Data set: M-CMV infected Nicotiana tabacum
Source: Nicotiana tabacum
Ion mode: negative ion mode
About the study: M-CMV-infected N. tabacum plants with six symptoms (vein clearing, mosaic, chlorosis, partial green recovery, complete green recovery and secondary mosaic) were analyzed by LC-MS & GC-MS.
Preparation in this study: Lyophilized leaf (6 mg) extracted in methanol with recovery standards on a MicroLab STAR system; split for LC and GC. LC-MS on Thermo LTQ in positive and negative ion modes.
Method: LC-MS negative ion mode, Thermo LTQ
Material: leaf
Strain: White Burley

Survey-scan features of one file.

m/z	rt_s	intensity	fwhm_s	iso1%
817.4	255	7.1e2	4	-
699.4	255	5.1e2	10	-
403.1	255	1.3e3	9	-
371.3	255	1.3e3	3	-
228.3	255	1.2e3	30	-
463.1	255	7.6e2	3	41
370.5	255	5.8e2	7	-
605.4	255	5.5e2	5	-
320.6	255	5.4e2	11	-
378.3	255	5.3e2	7	-
521.5	255	5.2e2	3	-
195.1	256	2.0e3	2	17
236.2	256	1.4e3	2	-
334.5	256	9.6e2	14	-
267.1	256	8.0e2	13	-
833.3	256	1.9e3	7	69
356.5	256	1.7e3	4	-
206.3	256	1.1e3	9	-
843.2	256	6.5e2	3	-
418.6	256	5.3e2	4	-
553.2	256	5.2e2	7	-
661.4	256	5.2e2	6	-
315.1	257	7.4e2	9	-
142.2	257	7.1e2	14	-
426.3	257	5.7e2	4	-
329.4	257	2.4e3	4	25
618.5	257	1.8e3	3	-
661.0	257	7.1e2	5	-
90.3	258	2.5e3	10	-
482.9	258	1.0e3	2	-
317.7	258	6.5e2	6	-
617.8	258	5.9e2	6	-
501.1	258	5.7e2	8	-
541.4	258	2.6e3	3	39
770.6	258	6.7e2	3	-
482.3	258	6.5e2	3	-
569.3	258	5.4e2	10	-
511.3	258	5.3e2	8	-
512.3	258	5.3e2	7	-
967.3	259	4.2e3	2	44
807.3	259	2.4e3	5	45
264.9	259	1.7e3	3	-
343.2	259	8.4e2	4	-
966.5	259	7.7e2	3	-
695.0	259	6.3e2	4	-
378.5	259	6.0e2	4	-
600.3	259	5.1e2	7	-
349.2	259	2.7e3	3	-
451.3	259	1.4e3	4	-
452.4	259	7.8e2	7	-
815.6	259	7.4e2	3	59
385.2	259	6.9e2	7	-
559.3	259	6.6e2	3	-
287.2	259	6.0e2	6	-
86.2	259	5.8e2	10	-
620.8	259	5.5e2	14	45
869.2	260	9.7e2	4	-
643.4	260	8.3e2	4	64
282.3	260	8.2e2	15	-
339.2	260	7.8e2	9	-
245.0	260	6.4e2	10	-
324.3	260	6.3e2	5	-
885.2	260	6.1e2	4	-
466.4	260	5.8e2	8	-
421.4	260	5.4e2	4	-
247.0	260	6.8e2	10	-
305.0	260	6.4e2	5	-
595.4	260	5.6e2	5	-
657.2	260	5.6e2	3	64
383.0	261	3.3e3	2	25
449.3	261	1.3e3	8	-
539.3	261	7.4e2	4	-
465.2	261	5.9e2	5	-
446.3	261	5.5e2	8	-
254.5	261	2.2e3	21	-
272.8	261	1.1e3	12	-
445.3	261	1.1e3	3	-
660.4	261	5.7e2	2	-
398.2	262	7.9e2	3	-
537.3	262	7.5e2	15	-
594.6	262	5.3e2	7	-
715.2	262	9.6e2	4	52
533.3	262	7.2e2	4	-
357.3	262	6.5e2	7	-
789.5	262	5.8e2	6	-
585.2	262	5.6e2	8	-
835.3	263	3.5e3	3	35
819.4	263	2.9e3	3	66
349.3	263	1.5e3	3	-
817.6	263	1.0e3	4	-
282.7	263	7.4e2	3	-
387.0	263	6.7e2	12	-
426.9	263	6.2e2	4	-
358.4	263	5.7e2	3	-
681.1	263	5.3e2	5	-
484.5	263	5.3e2	5	-
380.2	263	5.2e2	3	-
399.3	263	1.6e3	3	-
457.1	263	5.9e2	5	-
714.7	263	5.7e2	12	-
428.3	263	5.4e2	11	-
429.3	263	5.2e2	3	-
554.5	263	5.1e2	6	-
351.3	264	9.9e2	6	-
532.5	264	8.7e2	5	-
426.4	264	7.7e2	5	-
846.6	264	6.6e2	3	-
598.2	264	6.3e2	4	-
356.3	264	6.0e2	5	-
639.6	264	5.2e2	14	-
535.2	264	2.5e3	5	50
413.1	264	1.4e3	2	-
669.5	264	1.3e3	4	57
697.1	264	7.1e2	5	-
572.4	264	6.0e2	3	-
618.5	265	3.4e3	2	30
521.5	265	3.3e3	3	39
671.6	265	3.0e3	2	33
435.3	265	1.5e3	6	-
409.3	265	1.3e3	3	-
870.4	265	1.0e3	5	-
891.2	265	9.6e2	4	-
321.1	265	7.1e2	6	-
502.3	265	6.6e2	7	-
439.2	265	5.9e2	20	-
906.8	265	5.9e2	5	58
591.5	265	5.4e2	7	-
968.7	265	5.1e2	4	-
453.4	265	5.1e2	6	-
847.4	265	3.8e3	3	44
841.3	265	2.0e3	2	54
865.4	265	1.6e3	3	-
425.3	265	1.3e3	2	-
411.3	265	1.1e3	2	-
886.3	265	1.0e3	4	69
715.5	265	6.6e2	10	-
736.5	265	6.4e2	6	-
908.3	265	6.2e2	4	-
495.3	265	6.2e2	10	-
868.1	265	6.0e2	6	-
584.6	265	5.5e2	7	-
454.4	266	3.2e3	2	34
863.3	266	1.7e3	2	79
533.0	266	1.2e3	5	-
391.3	266	1.1e3	5	-
571.4	266	9.2e2	4	-
443.3	266	5.0e2	6	-
237.0	266	1.7e3	3	-
869.3	266	1.5e3	4	-
465.5	266	1.1e3	2	-
885.4	266	8.3e2	4	-
384.5	266	7.2e2	4	-
621.4	266	5.8e2	3	-
551.4	266	5.6e2	10	-
362.3	267	4.5e3	2	22
301.2	267	2.1e3	3	-
517.4	267	1.3e3	5	-
675.3	267	9.3e2	5	-
518.4	267	7.9e2	8	-
631.2	267	5.8e2	4	-
464.9	267	5.1e2	2	-
389.2	267	1.1e3	6	-
437.1	267	8.5e2	3	-
377.3	267	8.5e2	4	-
446.1	267	8.1e2	3	-
650.7	267	5.6e2	3	-
609.3	268	7.6e2	3	-
372.3	268	7.0e2	7	-
378.4	268	6.4e2	3	-
503.2	268	5.6e2	6	-
418.3	268	5.3e2	18	-
395.2	268	3.5e3	3	24
440.5	268	1.1e3	7	-
725.4	268	9.5e2	5	48
392.3	268	6.2e2	9	-
304.6	268	5.8e2	4	-
659.1	268	5.8e2	6	-
676.6	268	5.0e2	7	-
689.7	269	7.1e2	4	-
625.4	269	6.4e2	6	-
493.3	269	2.2e3	3	31
313.4	269	1.2e3	3	-
477.3	269	1.1e3	2	-
334.7	269	8.6e2	3	-
573.5	269	8.3e2	3	-
506.4	269	6.8e2	2	-
801.4	270	7.4e2	4	-
378.9	270	6.9e2	6	-
448.7	270	6.7e2	4	-
478.4	270	6.1e2	20	-
364.7	270	5.8e2	10	-
541.2	270	5.7e2	3	-
236.4	270	5.1e2	7	-
436.5	270	5.1e2	10	-
683.5	270	7.6e2	6	-
455.1	270	6.9e2	4	-
421.3	270	6.8e2	4	-
387.0	270	6.8e2	16	-
320.4	270	5.9e2	4	-
497.3	270	5.7e2	8	-
501.1	270	5.7e2	8	-
381.1	270	5.3e2	13	-
445.0	270	5.2e2	10	-
309.2	271	2.8e3	4	-
851.4	271	2.0e3	2	47
405.2	271	1.4e3	2	-
465.2	271	1.2e3	2	-
894.4	271	6.9e2	8	-
407.2	271	6.7e2	6	-
460.6	271	6.6e2	4	-
466.3	271	6.3e2	7	-
408.6	271	6.2e2	6	-
431.2	271	6.1e2	8	-
575.4	271	6.0e2	7	-
471.3	271	5.7e2	26	-
686.8	271	5.6e2	4	-
346.4	271	5.5e2	3	-
673.2	271	5.4e2	4	-
470.4	271	5.1e2	6	-
537.0	271	1.7e3	2	29
285.2	271	1.2e3	3	-
620.9	271	9.1e2	2	-
376.3	271	8.7e2	6	-
252.2	271	7.0e2	7	-
375.3	272	1.3e3	4	-
333.2	272	9.4e2	3	-
643.4	272	6.3e2	22	-
644.7	272	5.8e2	5	-
473.2	272	5.7e2	9	-
684.6	272	5.5e2	15	-
560.4	272	5.3e2	4	-
357.3	272	1.4e3	3	-
334.3	272	8.1e2	4	-
403.2	272	7.4e2	8	-
481.3	272	6.9e2	10	-
350.5	272	6.5e2	7	-
458.5	272	6.0e2	12	-
634.7	272	5.6e2	3	-
474.5	272	5.2e2	12	-
254.7	273	2.5e3	4	-
307.2	273	1.5e3	3	33
263.2	273	9.2e2	3	-
339.0	273	5.6e2	8	-
378.2	273	5.6e2	2	-
612.7	273	5.5e2	3	-
832.2	273	5.5e2	3	-
361.2	273	2.4e3	2	-
277.2	273	1.1e3	2	-
518.7	273	8.2e2	4	-
323.4	273	6.3e2	3	-
557.4	273	6.0e2	6	-
321.4	273	5.6e2	5	-
523.2	274	3.7e3	2	26
299.2	274	8.7e2	3	-
569.2	274	8.1e2	3	-
618.4	274	5.1e2	11	-
519.5	274	2.8e3	5	46
568.6	274	9.1e2	3	-
505.3	275	5.6e2	8	-
712.9	275	5.5e2	5	-
483.3	275	5.2e2	11	-
965.3	275	2.7e3	3	45
385.2	275	2.6e3	2	-
305.1	275	2.3e3	2	-
453.3	275	1.9e3	3	-
413.1	275	1.0e3	5	-
534.8	275	1.0e3	4	-
559.3	275	8.4e2	6	-
345.2	275	8.4e2	3	-
484.7	275	7.5e2	11	-
388.7	275	6.3e2	12	-
415.2	275	6.3e2	21	-
702.6	275	5.9e2	4	-
553.4	275	5.7e2	6	-
778.3	275	5.4e2	3	-
414.4	275	5.3e2	12	-
611.1	275	5.3e2	8	-
304.4	276	8.4e2	6	-
777.3	276	6.5e2	3	-
383.3	276	5.6e2	5	-
716.4	276	5.3e2	15	-
192.2	276	5.1e2	43	-
701.6	276	8.1e2	3	-
368.2	276	7.4e2	4	-
326.4	276	5.7e2	25	-
570.3	276	5.5e2	10	-
682.2	276	5.1e2	4	-
664.5	277	1.6e3	2	-
535.1	277	9.8e2	2	-
278.4	277	6.1e2	7	-
662.9	277	5.9e2	3	-
767.3	277	5.1e2	6	-
563.4	277	1.1e3	6	51
359.3	277	8.3e2	6	-
685.3	277	5.6e2	3	-
626.2	277	5.1e2	7	-
579.4	278	4.6e3	2	29
578.7	278	2.4e3	2	-
583.0	278	2.0e3	3	39
291.2	278	1.0e3	3	32
585.3	278	8.1e2	5	-
803.3	278	7.3e2	4	-
197.1	278	3.7e3	2	-
289.1	278	1.2e3	2	-
601.4	278	1.2e3	4	-
355.4	278	7.3e2	4	-
595.1	278	5.5e2	5	-
807.5	278	5.3e2	7	-
144.2	279	2.0e3	11	-
361.2	279	1.5e3	3	-
370.6	279	9.6e2	13	-
489.2	279	5.9e2	5	-
441.4	279	5.8e2	4	-
323.2	279	3.2e3	2	22
272.8	279	1.3e3	24	-
705.1	279	8.6e2	3	-
247.1	279	6.6e2	23	-
710.8	279	6.1e2	5	-
258.4	279	5.5e2	6	-
268.2	279	5.1e2	8	-
393.0	280	1.5e3	3	-
386.2	280	8.8e2	5	-
747.3	280	4.1e3	3	38
174.2	280	2.7e3	2	-
641.4	280	1.6e3	3	51
277.2	280	1.3e3	3	-
573.4	280	7.4e2	6	48
769.3	280	7.4e2	5	-
348.6	280	7.1e2	22	-
606.9	280	5.9e2	11	-
111.1	281	1.1e3	4	-
575.4	281	9.3e2	4	45
577.4	281	8.4e2	3	-
369.2	281	8.2e2	10	-
562.8	281	8.0e2	5	-
819.1	281	6.4e2	4	-
409.2	281	6.1e2	3	-
477.5	281	5.4e2	9	-
142.3	281	1.1e3	4	-
597.5	281	9.4e2	7	-
217.1	281	8.8e2	6	-
682.4	281	6.9e2	4	-
645.3	281	6.5e2	6	-
640.8	281	5.9e2	4	-
699.2	281	5.8e2	3	-
543.4	281	5.3e2	18	-
616.5	281	5.2e2	9	-
373.0	282	1.5e3	4	-
264.9	282	1.2e3	5	-
334.7	282	1.0e3	15	-
605.1	282	8.1e2	2	-
554.5	282	6.2e2	6	-
620.5	282	6.1e2	2	-
419.3	282	5.8e2	6	-
475.3	282	5.1e2	5	-
490.5	282	5.1e2	5	-
209.1	282	4.6e3	2	21
282.4	282	8.9e2	19	-
489.3	282	8.2e2	3	-
516.4	282	7.9e2	4	-
878.1	282	6.7e2	4	-
518.5	282	6.7e2	10	-
240.1	282	6.1e2	10	-
228.9	283	2.7e3	27	-
483.2	283	9.4e2	3	-
459.2	283	9.0e2	4	-
312.7	283	6.6e2	8	-
357.4	283	1.5e3	5	-
499.3	283	1.4e3	5	42
431.2	283	1.1e3	2	-
539.4	283	9.2e2	6	-
714.1	283	7.2e2	4	-
396.4	283	7.0e2	5	-
612.7	283	6.4e2	9	-
507.2	283	5.9e2	6	-
110.1	283	5.4e2	58	-
715.1	284	4.1e3	3	41
599.4	284	1.5e3	2	50
212.2	284	1.5e3	5	-
645.5	284	1.1e3	5	-
484.4	284	7.6e2	3	-
671.0	284	7.4e2	7	-
598.4	284	6.3e2	9	-
737.1	284	6.1e2	4	-
364.8	284	5.8e2	6	-
628.2	284	5.6e2	3	-
714.9	284	4.2e3	4	39
251.0	284	1.9e3	19	-
723.1	284	6.7e2	3	55
662.4	284	5.6e2	8	-
567.4	285	1.4e3	2	58
683.3	285	1.1e3	6	-
261.2	285	1.0e3	4	-
480.2	285	9.9e2	3	-
441.1	285	7.1e2	11	-
477.2	285	6.8e2	7	-
635.1	285	6.8e2	9	52
685.6	285	5.4e2	7	-
828.5	285	5.3e2	4	-
686.8	285	5.2e2	5	-
